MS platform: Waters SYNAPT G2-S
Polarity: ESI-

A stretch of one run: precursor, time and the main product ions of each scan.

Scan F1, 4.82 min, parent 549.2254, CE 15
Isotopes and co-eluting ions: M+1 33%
50-100% | 345.1521, 549.2269
10-50% | 413.1322
0-10% | 170.0241, 193.0373, 294.0470, 299.0403, 301.0798, 346.1573, 492.1546

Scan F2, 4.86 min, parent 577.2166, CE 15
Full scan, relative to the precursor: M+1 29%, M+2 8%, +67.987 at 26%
50-100% | 153.0561, 157.9325, 174.9546, 203.9012, 245.0409, 305.7272, 333.2063, 499.5834, 509.2253, 577.2237

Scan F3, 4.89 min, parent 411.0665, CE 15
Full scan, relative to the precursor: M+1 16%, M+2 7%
50-100% | 234.0897, 247.0950, 329.0986
10-50% | 232.0705, 262.1208, 299.0491, 300.0576, 314.0751, 345.1518, 411.0674

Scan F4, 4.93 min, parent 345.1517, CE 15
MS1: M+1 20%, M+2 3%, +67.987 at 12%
50-100% | 96.9693, 124.0085, 151.0372, 158.1303, 180.0663, 200.1091, 208.9534, 260.0967, 265.1058, 280.7965

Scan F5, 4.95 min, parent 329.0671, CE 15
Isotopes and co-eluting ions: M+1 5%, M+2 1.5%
50-100% | 205.1220, 215.0010, 329.0659
10-50% | 79.9560, 135.0449, 136.0472, 143.0839, 253.1071, 261.0779, 315.0107

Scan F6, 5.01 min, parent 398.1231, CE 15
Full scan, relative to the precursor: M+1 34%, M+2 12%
50-100% | 318.1674
10-50% | 148.0533, 217.0845, 319.1718, 398.1222
0-10% | 161.0620, 234.1101

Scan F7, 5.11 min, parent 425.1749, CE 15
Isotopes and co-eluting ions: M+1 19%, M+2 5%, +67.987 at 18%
50-100% | 219.1376
10-50% | 220.1392, 263.1244, 264.1290, 425.1732
0-10% | 150.0654, 151.0746, 204.1156, 218.1269, 221.1427

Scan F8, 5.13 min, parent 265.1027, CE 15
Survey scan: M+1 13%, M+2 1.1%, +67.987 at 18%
50-100% | 165.0527
10-50% | 97.0660, 121.0621, 125.0594, 219.1009
0-10% | 110.0458, 159.0834, 166.0565, 203.1041, 219.0941

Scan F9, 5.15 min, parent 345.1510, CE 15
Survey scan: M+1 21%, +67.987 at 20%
50-100% | 345.1518
10-50% | 85.0275, 129.0158, 135.0340, 147.0627, 217.0521, 218.0809, 232.0607, 263.0522, 276.0793

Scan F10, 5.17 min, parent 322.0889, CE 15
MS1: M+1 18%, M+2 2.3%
50-100% | 146.0610
10-50% | 115.0060, 118.0640, 131.0377, 147.0614, 151.9198, 183.0144, 240.2356, 261.8425
0-10% | 85.0270

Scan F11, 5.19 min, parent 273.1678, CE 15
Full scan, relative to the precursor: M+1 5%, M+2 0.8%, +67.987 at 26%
50-100% | 101.9391, 115.0412, 144.0456, 156.9817, 216.0764, 273.1678
10-50% | 181.1208, 211.1358, 229.1384, 259.1419

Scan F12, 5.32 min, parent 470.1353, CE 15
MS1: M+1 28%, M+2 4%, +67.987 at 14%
50-100% | 272.1256, 470.1378
10-50% | 93.0330, 115.0544, 159.0302, 271.1180, 354.1298, 410.1159
0-10% | 145.0281, 273.1348

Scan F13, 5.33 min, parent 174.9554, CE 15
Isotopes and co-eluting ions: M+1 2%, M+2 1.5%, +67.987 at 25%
50-100% | 136.9359, 137.9368, 174.9517
10-50% | 131.2527

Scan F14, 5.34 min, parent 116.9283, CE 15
50-100% | 99.9259
10-50% | 100.9230, 116.9286

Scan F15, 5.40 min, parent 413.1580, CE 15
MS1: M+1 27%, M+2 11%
50-100% | 413.1601
10-50% | 125.9828, 145.0577, 227.0577
0-10% | 145.0631, 197.1181, 345.1523, 354.1179, 358.0192, 368.9680

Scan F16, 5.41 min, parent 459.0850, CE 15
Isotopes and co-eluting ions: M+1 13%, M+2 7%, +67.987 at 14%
50-100% | 71.0130, 130.9641, 174.9526, 241.1225, 285.1061
10-50% | 85.0285, 133.0643, 183.9474, 218.0860, 339.1035

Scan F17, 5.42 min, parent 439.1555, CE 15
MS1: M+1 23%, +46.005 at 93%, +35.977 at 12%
50-100% | 71.0128, 112.0176, 151.0746, 188.0560, 235.9230, 268.8916, 281.8719, 353.1341, 379.7850, 383.1610

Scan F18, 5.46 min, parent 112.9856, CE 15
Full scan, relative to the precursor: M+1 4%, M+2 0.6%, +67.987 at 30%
50-100% | 99.9263
10-50% | 66.5065, 103.1578

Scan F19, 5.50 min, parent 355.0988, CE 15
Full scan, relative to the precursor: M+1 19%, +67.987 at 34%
50-100% | 179.0699
10-50% | 71.0141, 85.0292, 92.0276, 93.0341, 172.8384, 180.0722, 215.0719, 221.0792, 298.9709

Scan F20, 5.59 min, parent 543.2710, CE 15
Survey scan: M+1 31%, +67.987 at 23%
50-100% | 543.2711
0-10% | 85.0297, 113.0245, 337.2336, 425.2458, 461.1328, 462.1390, 525.2551

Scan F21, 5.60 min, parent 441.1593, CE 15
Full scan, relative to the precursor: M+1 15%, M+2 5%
50-100% | 149.0611, 219.1374, 220.1399, 263.1261, 441.1605
10-50% | 113.0237, 150.0638, 218.1272, 262.1183, 264.1306

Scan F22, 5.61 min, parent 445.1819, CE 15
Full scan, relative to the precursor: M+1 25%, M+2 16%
50-100% | 445.1828
10-50% | 130.9651, 153.0565, 174.9545, 197.0726
0-10% | 170.0592, 193.0442, 198.0790, 201.1523, 216.9699

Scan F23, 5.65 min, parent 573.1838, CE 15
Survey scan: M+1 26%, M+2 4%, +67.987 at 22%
50-100% | 505.1981
10-50% | 506.2013, 507.2002
0-10% | 113.0208, 196.0645, 340.2488, 353.2269, 394.1331, 531.2113, 573.1833

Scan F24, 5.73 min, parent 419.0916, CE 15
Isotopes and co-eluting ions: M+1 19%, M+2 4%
50-100% | 228.0411, 347.1799
10-50% | 122.0376, 133.0632, 151.9232, 176.0436, 242.1519, 243.0628, 244.0694, 247.0922

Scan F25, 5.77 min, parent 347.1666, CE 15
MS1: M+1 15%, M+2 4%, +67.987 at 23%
50-100% | 347.1653
10-50% | 113.0237, 155.1075
0-10% | 75.0089, 99.0821, 137.0951, 153.1277, 156.9827, 173.0629, 184.9357

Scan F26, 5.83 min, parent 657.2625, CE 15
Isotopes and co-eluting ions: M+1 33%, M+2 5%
50-100% | 657.2631
10-50% | 175.0232, 433.2149, 477.2022, 477.2138, 610.3458, 610.3593
0-10% | 157.0137, 433.2280, 478.2085

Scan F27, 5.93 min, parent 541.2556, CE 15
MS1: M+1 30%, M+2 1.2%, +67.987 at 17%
50-100% | 541.2556
0-10% | 85.0312, 347.2166, 367.2091, 389.0796, 404.0508, 474.1640, 481.2429, 493.2335, 497.1930

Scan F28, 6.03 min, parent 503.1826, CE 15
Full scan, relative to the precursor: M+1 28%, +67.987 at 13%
50-100% | 85.0299, 135.0456, 175.0197, 194.1235, 273.1077, 275.0209, 327.1298, 430.2589, 461.1401, 467.1413

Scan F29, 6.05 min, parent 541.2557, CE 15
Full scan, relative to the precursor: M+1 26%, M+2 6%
50-100% | 541.2559
0-10% | 85.0297, 113.0238, 335.2164, 393.2183, 407.1888, 475.1551, 481.2325, 511.2449, 523.2459

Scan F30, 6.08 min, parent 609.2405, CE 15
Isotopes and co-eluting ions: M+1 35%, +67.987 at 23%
50-100% | 475.1508
10-50% | 233.1192, 365.1747, 533.2245
0-10% | 163.0753, 299.1230, 396.0758, 541.2473, 543.2722, 580.1765
